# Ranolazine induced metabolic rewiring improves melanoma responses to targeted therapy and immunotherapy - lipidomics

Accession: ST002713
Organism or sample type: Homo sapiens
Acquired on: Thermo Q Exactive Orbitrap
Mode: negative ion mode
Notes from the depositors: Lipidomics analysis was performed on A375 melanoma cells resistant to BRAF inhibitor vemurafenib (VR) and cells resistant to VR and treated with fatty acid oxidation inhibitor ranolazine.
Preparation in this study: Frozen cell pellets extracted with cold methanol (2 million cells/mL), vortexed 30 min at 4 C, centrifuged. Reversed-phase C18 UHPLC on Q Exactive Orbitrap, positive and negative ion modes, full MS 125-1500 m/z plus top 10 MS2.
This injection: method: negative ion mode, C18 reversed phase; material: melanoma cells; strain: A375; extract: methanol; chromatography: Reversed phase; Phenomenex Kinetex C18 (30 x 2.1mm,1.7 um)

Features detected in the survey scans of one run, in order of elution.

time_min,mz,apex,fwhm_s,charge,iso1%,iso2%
3.95,204.973,3.2e4,20,-,-,-
3.95,337.238,2.9e4,3,-,-,-
3.95,345.156,1.3e5,102,-,-,-
3.95,213.113,6.7e4,69,-,-,-
3.95,285.171,6.5e4,71,-,-,-
3.95,189.861,6.2e4,21,-,-,-
3.95,385.224,5.2e4,63,-,-,-
3.95,303.182,5.0e4,65,-,-,-
3.95,193.098,4.1e4,30,-,-,-
3.95,499.256,3.7e4,55,-,-,-
3.95,194.049,3.6e4,26,-,-,-
3.95,274.139,3.1e4,6,-,-,-
3.95,301.093,2.9e4,7,-,-,-
3.96,195.102,4.9e4,66,-,-,-
3.96,253.181,4.4e4,64,-,-,-
3.96,383.208,4.3e4,59,-,-,-
3.96,151.051,3.0e4,6,-,-,-
3.97,299.114,7.2e4,68,-,-,-
3.97,269.176,5.6e4,67,-,-,-
3.97,325.130,4.7e4,59,-,-,-
3.97,435.261,3.8e4,52,-,-,-
3.97,441.286,2.9e4,3,-,-,-
3.97,341.197,7.7e4,117,-,-,-
3.97,459.224,6.5e4,67,-,-,-
3.97,425.328,5.0e4,58,-,-,-
3.97,150.055,4.7e4,63,-,-,-
3.97,253.109,4.4e4,62,-,-,-
3.97,137.060,4.2e4,63,-,-,-
3.97,507.282,3.8e4,47,-,-,-
3.97,819.553,3.1e4,3,-,-,-
3.98,801.845,6.0e4,8,1,63,-
3.98,429.250,5.3e4,67,-,-,-
3.98,417.251,5.1e4,66,-,-,-
3.98,413.182,4.7e4,61,-,-,-
3.98,515.250,4.2e4,57,-,-,-
3.98,214.153,3.7e4,16,-,-,-
3.98,1013.048,3.1e4,2,-,-,-
3.98,421.246,2.9e4,4,-,-,-
3.99,375.203,8.5e4,107,-,-,-
3.99,311.223,5.7e4,68,-,-,-
3.99,427.234,5.2e4,61,-,-,-
3.99,389.219,6.1e4,67,-,-,-
3.99,829.877,4.7e4,6,-,-,-
3.99,369.265,4.1e4,60,-,-,-
3.99,533.353,4.1e4,37,-,-,-
3.99,297.171,3.9e4,60,-,-,-
3.99,225.150,3.3e4,18,-,-,-
3.99,273.171,2.8e4,4,-,-,-
4.00,411.203,3.9e4,4,-,-,-
4.00,441.214,3.9e4,56,-,-,-
4.00,229.181,2.7e4,6,-,-,-
4.01,214.145,5.3e4,35,-,-,-
4.01,221.130,4.1e4,36,-,-,-
4.01,157.061,3.4e4,20,-,-,-
4.01,375.240,2.6e4,3,-,-,-
4.01,209.949,5.6e4,27,-,-,-
4.01,417.192,2.7e4,2,-,-,-
4.02,329.289,6.9e4,56,-,-,-
4.02,339.183,4.9e4,62,-,-,-
4.02,503.288,4.6e4,60,-,-,-
4.02,244.156,4.2e4,31,-,-,-
4.02,830.880,3.8e4,3,-,-,-
4.02,189.040,3.0e4,3,-,-,-
4.02,535.406,3.0e4,3,-,-,-
4.02,175.133,2.9e4,3,-,-,-
4.02,197.154,2.9e4,10,-,-,-
4.03,535.313,3.0e4,13,-,-,-
4.04,211.109,6.6e4,44,-,-,-
4.04,287.187,4.7e4,63,-,-,-
4.04,593.374,4.6e4,33,-,-,-
4.04,391.306,3.7e4,27,-,-,-
4.04,178.098,3.0e4,13,-,-,-
4.04,274.138,2.9e4,8,-,-,-
4.04,239.202,2.8e4,2,-,-,-
4.04,618.486,2.8e4,2,-,-,-
4.04,441.287,2.5e4,5,-,-,-
4.04,843.892,5.1e4,7,-,-,-
4.04,345.229,4.3e4,57,-,-,-
4.04,210.113,4.2e4,33,-,-,-
4.04,281.140,4.0e4,62,-,-,-
4.04,214.189,3.0e4,14,-,-,-
4.06,311.115,2.9e4,16,-,-,-
4.07,871.923,3.7e4,6,-,-,-
4.07,159.102,3.5e4,33,-,-,-
4.08,397.260,3.0e4,7,-,-,-
4.09,766.542,3.1e4,6,-,-,-
4.09,319.140,3.0e4,5,-,-,-
4.09,761.586,3.3e4,7,-,-,-
4.09,547.313,3.0e4,2,-,-,-
4.09,415.162,2.4e4,4,-,-,-
4.10,447.261,2.9e4,4,-,-,-
4.10,501.308,2.4e4,2,-,-,-
4.11,429.177,3.7e4,14,-,-,-
4.11,533.261,2.7e4,5,-,-,-
4.11,473.203,2.9e4,7,-,-,-
4.11,189.113,2.6e4,5,-,-,-
4.12,214.108,3.0e4,14,-,-,-
4.13,467.287,6.1e4,60,-,-,-
4.13,543.282,3.2e4,2,-,-,-
4.13,421.210,2.8e4,3,-,-,-
4.13,221.067,2.6e4,6,-,-,-
4.13,512.236,2.6e4,6,-,-,-
4.14,193.087,2.6e4,4,-,-,-
4.15,189.040,2.6e4,5,-,-,-
4.15,375.240,3.0e4,6,-,-,-
4.15,225.186,2.8e4,4,-,-,-
4.15,229.181,2.8e4,10,-,-,-
4.16,633.620,3.4e4,18,-,-,-
4.16,529.303,2.6e4,2,-,-,-
4.16,371.136,2.4e4,3,-,-,-
4.16,226.109,2.7e4,5,-,-,-
4.16,371.245,2.7e4,8,-,-,-
4.18,509.363,3.2e4,5,-,-,-
4.18,231.143,3.0e4,4,-,-,-
4.18,417.193,2.8e4,5,-,-,-
4.18,138.055,3.0e4,7,-,-,-
4.18,311.187,2.6e4,3,-,-,-
4.20,189.113,2.3e4,3,-,-,-
4.20,183.139,2.5e4,9,-,-,-
4.20,374.192,2.1e4,2,-,-,-
4.21,191.107,2.5e4,3,-,-,-
4.21,281.125,2.4e4,4,-,-,-
4.22,327.109,2.8e4,9,-,-,-
4.22,531.318,2.6e4,5,-,-,-
4.22,151.050,2.5e4,2,-,-,-
4.22,181.087,2.4e4,10,-,-,-
4.23,277.067,3.2e4,13,-,-,-
4.23,216.096,2.5e4,5,-,-,-
4.23,141.091,2.6e4,3,-,-,-
4.23,367.250,2.5e4,4,-,-,-
4.24,189.040,2.7e4,8,-,-,-
4.25,451.453,2.8e4,4,-,-,-
4.25,573.293,2.7e4,3,-,-,-
4.25,403.162,2.4e4,2,-,-,-
4.27,417.193,2.9e4,3,-,-,-
4.28,377.219,4.0e4,60,-,-,-
4.28,494.225,3.0e4,7,-,-,-
4.28,225.186,2.7e4,5,-,-,-
4.28,473.203,2.6e4,3,-,-,-
4.28,250.145,2.4e4,5,-,-,-
4.28,575.308,2.7e4,5,-,-,-
4.30,453.235,3.1e4,11,-,-,-
4.30,425.292,2.4e4,4,-,-,-
4.30,529.302,3.0e4,6,-,-,-
4.30,547.423,2.5e4,5,-,-,-
4.31,243.953,3.4e4,9,-,-,-
4.31,531.318,2.4e4,8,-,-,-
4.32,199.805,1.7e5,28,-,-,-
4.32,292.026,6.9e4,29,-,-,-
4.32,490.131,5.0e4,19,-,-,-
4.32,136.891,4.8e4,7,-,-,-
4.32,457.209,4.5e4,62,-,-,-
4.32,160.841,4.1e4,27,-,-,-
4.32,365.267,3.7e4,41,-,-,-
4.32,255.822,3.7e4,14,-,-,-
4.32,499.292,3.1e4,21,-,-,-
4.32,219.845,2.6e4,3,-,-,-
4.32,390.295,4.6e4,14,-,-,-
4.32,162.838,3.6e4,26,-,-,-
4.33,156.980,8.1e4,11,-,-,-
4.34,871.693,6.1e4,4,-,-,-
4.34,492.127,4.9e4,15,-,-,-
4.34,501.235,4.0e4,56,-,-,-
4.34,543.282,3.6e4,15,-,-,-
4.34,740.526,3.0e4,3,-,-,-
4.34,374.191,2.9e4,23,-,-,-
4.34,411.240,2.9e4,2,-,-,-
4.34,200.859,2.8e4,3,-,-,-
4.34,279.234,2.5e4,4,-,-,-
4.34,744.556,1.7e5,3,1,46,-
4.34,748.530,1.5e5,4,1,43,-
4.34,750.545,1.5e5,4,1,49,-
4.34,846.624,1.4e5,4,1,45,-
4.34,795.551,9.2e4,4,1,55,-
4.34,776.559,8.9e4,4,1,48,-
4.34,766.543,8.7e4,3,1,43,-
4.34,788.549,8.4e4,5,-,-,-
4.34,722.514,8.3e4,4,1,42,-
4.34,774.545,8.3e4,4,1,65,-
4.34,847.583,8.2e4,5,1,51,-
4.34,1430.014,7.5e4,2,1,71,-
4.34,842.594,6.6e4,4,-,-,-
4.34,1403.998,6.3e4,2,1,91,-
4.34,747.519,6.3e4,4,-,-,-
4.34,746.514,5.4e4,5,-,-,-
4.34,804.614,5.1e4,5,-,-,-
4.34,849.599,4.6e4,5,1,69,-
4.34,509.363,4.5e4,27,-,-,-
4.34,819.553,4.4e4,4,-,-,-
4.34,355.141,4.4e4,57,-,-,-
4.34,832.609,4.3e4,4,-,-,-
4.34,655.554,4.3e4,2,-,-,-
4.34,515.287,4.0e4,56,-,-,-
4.34,793.535,3.9e4,4,-,-,-
4.34,830.595,3.6e4,3,-,-,-
4.34,764.523,3.4e4,4,-,-,-
4.34,397.260,3.4e4,7,-,-,-
4.34,257.213,3.3e4,48,-,-,-
4.34,375.182,2.8e4,4,-,-,-
4.34,508.241,2.7e4,6,-,-,-
4.35,885.552,1.6e5,5,1,54,-
4.35,742.541,1.5e5,4,1,50,-
4.35,792.582,1.2e5,5,1,57,-
4.35,816.578,1.1e5,5,1,50,-
4.35,790.566,9.2e4,5,1,59,-
4.35,794.547,9.1e4,5,-,-,-
4.35,761.585,8.1e4,5,1,45,-
4.35,716.525,6.4e4,5,-,-,-
4.35,804.579,6.3e4,4,1,62,-
4.35,161.913,5.5e4,58,-,-,-
4.35,700.530,4.7e4,4,1,70,-
4.35,778.571,4.5e4,2,-,-,-
4.35,820.561,4.2e4,4,-,-,-
4.35,764.557,4.2e4,5,-,-,-
4.35,807.592,3.5e4,4,-,-,-
4.35,547.313,3.2e4,15,-,-,-
4.36,369.193,6.1e4,68,-,-,-
4.36,463.257,3.8e4,51,-,-,-
4.36,214.153,3.3e4,21,-,-,-
4.37,232.975,7.5e4,27,-,-,-
4.37,201.802,3.7e4,23,-,-,-
4.37,533.261,2.7e4,2,-,-,-
4.37,511.277,2.4e4,4,-,-,-
4.38,371.136,3.0e4,25,-,-,-
4.39,166.993,4.7e4,68,-,-,-
4.39,375.294,3.9e4,27,-,-,-
4.39,225.186,3.0e4,16,-,-,-
4.39,273.171,2.3e4,2,-,-,-
4.39,421.246,3.4e4,23,-,-,-
4.39,300.154,2.3e4,3,-,-,-
4.40,257.820,3.0e4,10,-,-,-
4.40,423.422,3.0e4,21,-,-,-
4.40,501.308,2.9e4,6,-,-,-
4.40,377.183,2.4e4,2,-,-,-
4.40,465.468,2.4e4,6,-,-,-
4.41,489.235,4.7e4,60,-,-,-
4.41,559.277,3.3e4,4,-,-,-
4.41,492.209,2.9e4,7,-,-,-
4.41,363.167,2.9e4,7,-,-,-
4.41,323.150,2.4e4,3,-,-,-
4.41,389.183,1.1e5,106,-,-,-
4.41,301.130,1.0e5,99,-,-,-
4.41,327.146,7.9e4,79,-,-,-
4.41,419.194,3.7e4,55,-,-,-
4.41,233.155,2.8e4,6,-,-,-
4.41,557.298,2.7e4,3,-,-,-
4.41,335.172,2.7e4,8,-,-,-
4.41,568.262,2.4e4,2,-,-,-
4.41,316.149,2.4e4,3,-,-,-
4.42,496.241,3.5e4,23,-,-,-
4.42,533.262,3.2e4,12,-,-,-
4.42,411.312,3.1e4,26,-,-,-
4.42,478.254,3.1e4,6,-,-,-
4.42,522.220,3.0e4,3,-,-,-
4.42,391.235,3.0e4,3,-,-,-
4.42,575.308,2.9e4,9,-,-,-
4.42,181.086,2.7e4,5,-,-,-
4.42,269.104,5.8e4,65,-,-,-
4.42,306.202,3.2e4,23,-,-,-
4.42,466.194,3.1e4,21,-,-,-
4.42,451.453,2.9e4,17,-,-,-
4.42,432.233,2.6e4,6,-,-,-
4.42,469.280,2.6e4,5,-,-,-
4.43,533.298,4.4e4,56,-,-,-
4.44,333.156,1.0e5,66,-,-,-
4.44,277.067,4.0e4,21,-,-,-
4.44,241.072,3.5e4,43,-,-,-
4.44,421.210,3.5e4,34,-,-,-
4.44,311.114,3.4e4,25,-,-,-
4.44,411.203,3.3e4,40,-,-,-
4.44,531.244,2.8e4,6,-,-,-
4.44,469.244,2.7e4,18,-,-,-
4.44,545.260,2.7e4,11,-,-,-
4.44,531.318,2.3e4,2,-,-,-
4.45,417.192,4.0e4,25,-,-,-
4.45,393.214,3.6e4,20,-,-,-
4.45,494.225,3.5e4,23,-,-,-
4.45,529.302,3.3e4,24,-,-,-
4.45,155.107,3.3e4,12,-,-,-
4.45,279.234,2.9e4,5,-,-,-
4.45,413.157,2.7e4,2,-,-,-
4.45,415.271,2.5e4,3,-,-,-
4.45,153.055,2.4e4,3,-,-,-
4.45,216.124,2.4e4,6,-,-,-
4.46,292.062,7.0e4,28,-,-,-
4.46,204.973,2.9e4,19,-,-,-
4.46,219.845,2.4e4,3,-,-,-
4.46,209.118,2.1e4,3,-,-,-
4.47,318.164,3.1e4,30,-,-,-
4.47,197.154,2.9e4,17,-,-,-
4.47,304.086,2.7e4,7,-,-,-
4.47,315.218,2.6e4,4,-,-,-
4.48,315.146,1.5e5,106,-,-,-
4.48,387.203,1.3e5,107,1,22,-
4.48,359.172,1.2e5,115,-,-,-
4.48,287.114,1.2e5,101,-,-,-
4.48,445.209,6.6e4,69,-,-,-
4.48,427.198,5.1e4,61,-,-,-
4.48,491.288,4.9e4,56,-,-,-
4.48,215.165,4.5e4,63,-,-,-
4.48,477.234,4.4e4,55,-,-,-
4.48,471.224,4.4e4,63,-,-,-
4.48,355.250,4.1e4,55,-,-,-
4.48,405.178,4.0e4,41,-,-,-
4.48,467.375,3.9e4,55,-,-,-
4.48,447.261,3.9e4,33,-,-,-
4.48,415.162,3.7e4,13,-,-,-
4.48,529.264,3.7e4,36,-,-,-
4.48,487.219,3.6e4,43,-,-,-
4.48,330.165,3.1e4,26,-,-,-
4.48,633.620,3.0e4,18,-,-,-
4.48,369.229,3.0e4,13,-,-,-
4.48,242.112,2.9e4,10,-,-,-
4.48,246.107,2.8e4,8,-,-,-
4.48,295.119,2.6e4,5,-,-,-
4.48,522.220,2.6e4,4,-,-,-
4.48,511.276,2.5e4,6,-,-,-
4.48,452.179,2.4e4,5,-,-,-
4.48,525.251,1.0e5,64,-,-,-
4.48,477.250,1.0e5,63,-,-,-
4.48,391.199,8.6e4,65,-,-,-
4.48,433.209,6.7e4,71,-,-,-
4.48,207.139,4.5e4,65,-,-,-
4.48,531.281,4.2e4,60,-,-,-
4.48,441.250,4.2e4,60,-,-,-
4.48,493.267,4.1e4,58,-,-,-
4.48,407.194,3.5e4,32,-,-,-
4.48,552.267,3.4e4,22,-,-,-
4.48,547.313,3.0e4,14,-,-,-
4.48,403.162,3.0e4,9,-,-,-
4.48,441.323,2.9e4,22,-,-,-
4.48,311.187,2.8e4,11,-,-,-
4.48,533.353,2.8e4,5,-,-,-
4.48,215.056,2.7e4,6,-,-,-
4.48,427.271,2.7e4,6,-,-,-
4.48,454.194,2.6e4,5,-,-,-
4.49,229.181,2.9e4,24,-,-,-
4.50,425.183,2.6e4,2,-,-,-
4.50,162.019,2.4e4,3,-,-,-
4.50,377.183,3.2e4,16,-,-,-
4.50,510.220,2.6e4,11,-,-,-
4.50,301.144,2.4e4,3,-,-,-
4.51,271.119,1.7e5,95,-,-,-
4.51,436.207,1.1e5,60,-,-,-
4.51,259.155,9.6e4,124,-,-,-
4.51,347.172,8.2e4,64,-,-,-
4.51,405.214,6.1e4,65,-,-,-
4.51,526.253,5.1e4,58,-,-,-
4.51,339.146,4.4e4,61,-,-,-
4.51,485.240,4.3e4,60,-,-,-
4.51,427.307,3.5e4,16,-,-,-
4.51,473.203,3.4e4,21,-,-,-
4.51,375.182,3.1e4,21,-,-,-
4.51,191.858,3.0e4,5,-,-,-
4.51,417.177,5.5e4,63,-,-,-
4.51,333.193,5.2e4,66,-,-,-
4.51,297.208,3.8e4,34,-,-,-
4.51,535.277,3.3e4,13,-,-,-
4.51,451.257,3.2e4,36,-,-,-
4.51,194.049,3.2e4,20,-,-,-
4.51,465.236,2.9e4,6,-,-,-
4.51,492.210,2.7e4,5,-,-,-
4.51,153.055,2.7e4,2,-,-,-
4.51,513.307,2.4e4,2,-,-,-
4.51,493.500,2.2e4,2,-,-,-
4.52,487.292,3.3e4,21,-,-,-
4.52,425.292,2.8e4,19,-,-,-
4.52,299.078,2.6e4,5,-,-,-
4.52,315.218,2.4e4,7,-,-,-
4.53,385.152,4.0e4,50,-,-,-
4.53,531.318,2.8e4,5,-,-,-
4.53,397.297,2.7e4,17,-,-,-
4.53,465.468,2.4e4,3,-,-,-
4.53,329.176,3.6e4,21,-,-,-
4.53,524.236,2.5e4,9,-,-,-
4.53,481.427,2.4e4,2,-,-,-
4.54,495.443,3.8e4,29,-,-,-
4.54,545.297,3.3e4,40,-,-,-
4.54,537.490,3.2e4,29,-,-,-
4.54,300.154,2.9e4,8,-,-,-
4.54,568.263,2.7e4,4,-,-,-
4.54,675.667,2.5e4,2,-,-,-
4.55,385.260,4.1e4,63,-,-,-
4.55,349.187,4.0e4,34,-,-,-
4.55,547.276,3.3e4,39,-,-,-
4.55,371.245,3.3e4,28,-,-,-
4.55,551.308,3.0e4,5,-,-,-
4.55,408.152,2.6e4,5,-,-,-
4.55,193.087,2.6e4,6,-,-,-
4.55,272.123,2.5e4,7,-,-,-
4.55,431.266,2.5e4,5,-,-,-
4.55,455.339,2.4e4,5,-,-,-
4.55,181.086,2.3e4,4,-,-,-
4.55,288.031,8.8e4,58,-,-,-
4.55,387.167,7.2e4,68,-,-,-
4.55,291.145,5.8e4,65,-,-,-
4.55,329.198,4.4e4,61,-,-,-
4.55,491.251,4.3e4,56,-,-,-
4.55,535.313,3.3e4,23,-,-,-
4.55,375.240,2.8e4,20,-,-,-
